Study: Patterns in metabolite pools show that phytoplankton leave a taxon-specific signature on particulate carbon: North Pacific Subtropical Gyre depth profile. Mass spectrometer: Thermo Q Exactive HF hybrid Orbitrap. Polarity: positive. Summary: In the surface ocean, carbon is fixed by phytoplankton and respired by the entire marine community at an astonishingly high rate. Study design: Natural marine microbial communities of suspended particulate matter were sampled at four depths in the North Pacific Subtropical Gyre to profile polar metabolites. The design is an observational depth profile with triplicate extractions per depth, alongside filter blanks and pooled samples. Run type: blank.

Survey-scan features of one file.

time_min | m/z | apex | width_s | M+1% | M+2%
0.15 | 128.118 | 8.5e5 | 5 | - | -
0.18 | 102.092 | 2.3e6 | 17 | - | -
0.18 | 136.022 | 8.7e5 | 13 | - | -
0.18 | 99.081 | 7.7e5 | 13 | - | -
0.18 | 94.066 | 6.8e5 | 16 | - | -
0.18 | 143.107 | 5.6e5 | 14 | 10 | -
0.19 | 125.987 | 5.7e5 | 30 | - | -
0.23 | 131.082 | 3.8e6 | 32 | - | -
0.24 | 101.071 | 3.5e6 | 33 | - | -
0.24 | 126.103 | 2.2e6 | 6 | - | -
0.24 | 103.087 | 1.3e6 | 33 | - | -
0.24 | 129.066 | 1.2e6 | 32 | - | -
0.24 | 128.118 | 9.8e5 | 7 | - | -
0.24 | 116.071 | 9.3e5 | 32 | - | -
0.24 | 114.067 | 7.4e5 | 32 | - | -
0.24 | 102.055 | 7.4e5 | 33 | - | -
0.24 | 100.087 | 6.2e5 | 33 | - | -
0.24 | 163.133 | 5.3e6 | 31 | 8 | -
0.28 | 126.103 | 2.4e6 | 20 | - | -
0.28 | 98.072 | 1.5e6 | 27 | - | -
0.28 | 142.098 | 8.8e5 | 32 | - | -
0.29 | 154.990 | 4.3e6 | 30 | 4 | -
0.30 | 97.992 | 8.3e5 | 30 | - | -
0.31 | 102.034 | 2.7e6 | 28 | - | -
0.31 | 182.985 | 2.4e6 | 30 | - | -
0.31 | 100.076 | 2.3e6 | 22 | - | -
0.31 | 228.069 | 2.1e6 | 27 | 11 | 4
0.31 | 167.013 | 2.1e6 | 27 | 5 | -
0.31 | 171.149 | 1.8e6 | 31 | 9 | -
0.31 | 158.154 | 5.6e5 | 28 | - | -
0.34 | 139.018 | 9.4e5 | 27 | - | -
0.40 | 117.066 | 9.6e5 | 33 | - | -
0.55 | 147.077 | 9.4e5 | 32 | - | -
0.58 | 123.041 | 1.5e6 | 1 | 11 | 14
0.58 | 151.035 | 1.2e6 | 1 | 12 | 12
0.58 | 94.046 | 7.9e5 | 1 | - | -
0.59 | 202.997 | 6.8e5 | 1 | - | -
0.59 | 234.947 | 6.0e5 | 2 | - | -
0.59 | 114.092 | 2.2e6 | 26 | 6 | -
0.61 | 262.888 | 7.1e6 | 1 | - | -
0.61 | 257.933 | 9.3e5 | 1 | - | -
0.62 | 164.921 | 2.0e7 | 1 | - | -
0.62 | 142.939 | 1.1e7 | 1 | - | -
0.62 | 166.916 | 8.6e5 | 1 | - | -
0.63 | 222.879 | 3.1e6 | 1 | - | -
0.63 | 290.867 | 2.2e6 | 1 | - | -
0.63 | 300.896 | 1.7e6 | 1 | - | -
0.63 | 280.838 | 1.3e6 | 1 | - | -
0.63 | 358.854 | 1.2e6 | 1 | - | -
0.63 | 224.876 | 1.1e6 | 1 | - | -
0.63 | 362.927 | 7.9e5 | 1 | - | -
0.63 | 292.864 | 7.3e5 | 1 | - | -
0.63 | 348.825 | 9.6e5 | 1 | - | -
0.63 | 282.835 | 8.4e5 | 1 | - | -
0.63 | 416.813 | 6.9e5 | 1 | - | -
0.63 | 350.822 | 6.3e5 | 1 | - | -
0.65 | 256.821 | 1.3e7 | 2 | - | -
0.65 | 254.824 | 1.0e7 | 2 | - | -
0.65 | 314.779 | 9.1e6 | 2 | - | -
0.65 | 196.865 | 6.9e6 | 2 | - | -
0.65 | 258.818 | 6.8e6 | 2 | - | -
0.65 | 372.738 | 6.8e6 | 2 | - | -
0.65 | 198.862 | 6.5e6 | 2 | - | -
0.65 | 138.907 | 6.1e6 | 2 | - | -
0.65 | 312.782 | 5.6e6 | 2 | - | -
0.65 | 316.777 | 5.6e6 | 2 | - | -
0.65 | 374.735 | 5.4e6 | 2 | - | -
0.65 | 430.697 | 5.3e6 | 2 | - | -
0.65 | 432.694 | 5.0e6 | 2 | - | -
0.65 | 370.741 | 3.6e6 | 2 | - | -
0.65 | 490.653 | 3.3e6 | 2 | - | -
0.65 | 488.656 | 2.8e6 | 2 | - | -
0.65 | 558.640 | 2.7e6 | 2 | - | -
0.65 | 434.691 | 2.6e6 | 2 | - | -
0.65 | 556.643 | 2.6e6 | 2 | - | -
0.65 | 376.732 | 2.4e6 | 2 | - | -
0.65 | 200.859 | 2.4e6 | 2 | - | -
0.65 | 548.611 | 2.3e6 | 1 | - | -
0.65 | 492.650 | 2.2e6 | 2 | - | -
0.65 | 428.700 | 2.2e6 | 2 | - | -
0.65 | 616.599 | 2.1e6 | 2 | - | -
0.65 | 560.637 | 1.9e6 | 2 | - | -
0.65 | 546.614 | 1.8e6 | 1 | - | -
0.65 | 550.609 | 1.8e6 | 1 | - | -
0.65 | 318.774 | 1.7e6 | 2 | - | -
0.65 | 496.687 | 1.7e6 | 2 | - | -
0.65 | 606.570 | 1.7e6 | 1 | - | -
0.65 | 614.602 | 1.6e6 | 2 | - | -
0.65 | 618.596 | 1.5e6 | 2 | - | -
0.65 | 608.567 | 1.4e6 | 1 | - | -
0.65 | 674.557 | 1.4e6 | 2 | - | -
0.65 | 676.554 | 1.3e6 | 1 | - | -
0.65 | 260.815 | 1.3e6 | 2 | - | -
0.65 | 486.659 | 1.2e6 | 1 | - | -
0.65 | 604.573 | 1.2e6 | 1 | - | -
0.65 | 732.516 | 1.2e6 | 2 | - | -
0.65 | 790.475 | 1.1e6 | 1 | - | -
0.65 | 782.443 | 1.1e6 | 1 | - | -
0.65 | 792.472 | 1.1e6 | 1 | - | -
0.65 | 734.513 | 1.1e6 | 2 | - | -
0.65 | 672.560 | 1.0e6 | 2 | - | -
0.65 | 666.526 | 9.8e5 | 1 | - | -
0.65 | 554.646 | 9.5e5 | 2 | - | -
0.65 | 664.529 | 9.5e5 | 1 | - | -
0.65 | 610.564 | 8.8e5 | 1 | - | -
0.65 | 740.548 | 8.8e5 | 2 | - | -
0.65 | 780.446 | 8.5e5 | 1 | - | -
0.65 | 436.688 | 8.1e5 | 1 | - | -
0.65 | 784.440 | 8.0e5 | 1 | - | -
0.65 | 562.634 | 7.8e5 | 2 | - | -
0.65 | 494.647 | 7.7e5 | 1 | - | -
0.65 | 552.606 | 7.7e5 | 1 | - | -
0.65 | 736.510 | 7.6e5 | 1 | - | -
0.65 | 142.901 | 7.3e5 | 2 | - | -
0.65 | 794.469 | 7.0e5 | 1 | - | -
0.65 | 730.519 | 7.0e5 | 1 | - | -
0.65 | 668.523 | 6.9e5 | 1 | - | -
0.65 | 662.532 | 6.6e5 | 1 | - | -
0.65 | 678.552 | 6.5e5 | 2 | - | -
0.65 | 504.676 | 6.5e5 | 2 | - | -
0.65 | 544.617 | 5.8e5 | 1 | - | -
0.65 | 788.478 | 5.8e5 | 1 | - | -
0.65 | 612.605 | 5.6e5 | 2 | - | -
0.65 | 266.850 | 9.5e6 | 2 | 1 | 32
0.65 | 264.853 | 9.4e6 | 2 | - | -
0.65 | 324.808 | 8.6e6 | 2 | - | -
0.65 | 382.767 | 8.3e6 | 2 | - | -
0.65 | 322.811 | 6.5e6 | 2 | - | -
0.65 | 440.726 | 5.6e6 | 2 | - | -
0.65 | 384.764 | 5.1e6 | 2 | - | -
0.65 | 380.770 | 4.8e6 | 2 | - | -
0.65 | 442.723 | 4.7e6 | 2 | - | -
0.65 | 140.904 | 4.1e6 | 2 | - | -
0.65 | 326.805 | 4.0e6 | 2 | - | -
0.65 | 498.684 | 3.8e6 | 2 | - | -
0.65 | 508.713 | 3.7e6 | 2 | - | -
0.65 | 500.681 | 3.7e6 | 2 | - | -
0.65 | 438.729 | 3.1e6 | 2 | - | -
0.65 | 510.710 | 3.0e6 | 2 | - | -
0.65 | 566.672 | 2.7e6 | 2 | - | -
0.65 | 568.669 | 2.5e6 | 2 | - | -
0.65 | 502.679 | 2.0e6 | 2 | - | -
0.65 | 626.628 | 1.9e6 | 2 | - | -
0.65 | 506.716 | 1.9e6 | 2 | - | -
0.65 | 444.720 | 1.8e6 | 2 | - | -
0.65 | 624.631 | 1.7e6 | 2 | - | -
0.65 | 386.761 | 1.7e6 | 2 | - | -
0.65 | 570.666 | 1.4e6 | 2 | - | -
0.65 | 684.586 | 1.4e6 | 2 | - | -
0.65 | 628.625 | 1.2e6 | 2 | - | -
0.65 | 742.545 | 1.2e6 | 2 | - | -
0.65 | 512.707 | 1.2e6 | 2 | - | -
0.65 | 692.618 | 1.2e6 | 2 | - | -
0.65 | 564.675 | 1.2e6 | 2 | - | -
0.65 | 744.542 | 1.1e6 | 2 | - | -
0.65 | 800.504 | 1.1e6 | 2 | - | -
0.65 | 682.589 | 1.0e6 | 2 | - | -
0.65 | 686.583 | 1.0e6 | 2 | - | -
0.65 | 802.501 | 9.4e5 | 2 | - | -
0.65 | 754.571 | 9.0e5 | 2 | - | -
0.65 | 750.577 | 8.8e5 | 2 | - | -
0.65 | 620.593 | 8.3e5 | 2 | - | -
0.65 | 810.532 | 8.0e5 | 2 | - | -
0.65 | 328.802 | 7.9e5 | 2 | - | -
0.65 | 812.530 | 7.4e5 | 2 | - | -
0.65 | 622.634 | 6.7e5 | 2 | - | -
0.66 | 206.894 | 1.4e7 | 2 | 1 | 65
0.66 | 392.796 | 7.2e6 | 2 | - | -
0.66 | 332.840 | 6.7e6 | 2 | 2 | 98
0.66 | 390.799 | 5.6e6 | 2 | - | -
0.66 | 450.755 | 5.2e6 | 2 | - | -
0.66 | 518.742 | 3.4e6 | 2 | - | -
0.66 | 394.793 | 3.4e6 | 2 | - | -
0.66 | 452.752 | 3.2e6 | 2 | - | -
0.66 | 448.758 | 3.2e6 | 2 | - | -
0.66 | 576.701 | 2.5e6 | 2 | - | -
0.66 | 516.745 | 2.1e6 | 2 | - | -
0.66 | 520.739 | 2.1e6 | 2 | - | -
0.66 | 578.698 | 1.9e6 | 2 | - | -
0.66 | 210.888 | 1.7e6 | 2 | - | -
0.66 | 634.659 | 1.7e6 | 2 | - | -
0.66 | 636.657 | 1.7e6 | 2 | - | -
0.66 | 694.615 | 1.3e6 | 2 | - | -
0.66 | 752.574 | 1.2e6 | 2 | - | -
0.66 | 574.704 | 1.2e6 | 2 | - | -
0.66 | 702.647 | 1.2e6 | 2 | - | -
0.66 | 156.949 | 1.1e6 | 2 | - | -
0.66 | 704.644 | 1.1e6 | 2 | - | -
0.66 | 454.749 | 1.0e6 | 2 | - | -
0.66 | 638.654 | 9.4e5 | 2 | - | -
0.66 | 762.603 | 9.4e5 | 2 | - | -
0.66 | 760.606 | 9.1e5 | 2 | - | -
0.66 | 696.612 | 9.0e5 | 2 | - | -
0.66 | 580.695 | 8.6e5 | 2 | - | -
0.66 | 396.790 | 7.5e5 | 2 | - | -
0.66 | 632.662 | 7.4e5 | 2 | - | -
0.66 | 820.561 | 6.5e5 | 2 | - | -
0.66 | 522.736 | 6.4e5 | 2 | - | -
0.66 | 818.564 | 5.8e5 | 2 | - | -
0.66 | 185.115 | 1.1e7 | 6 | 8 | -
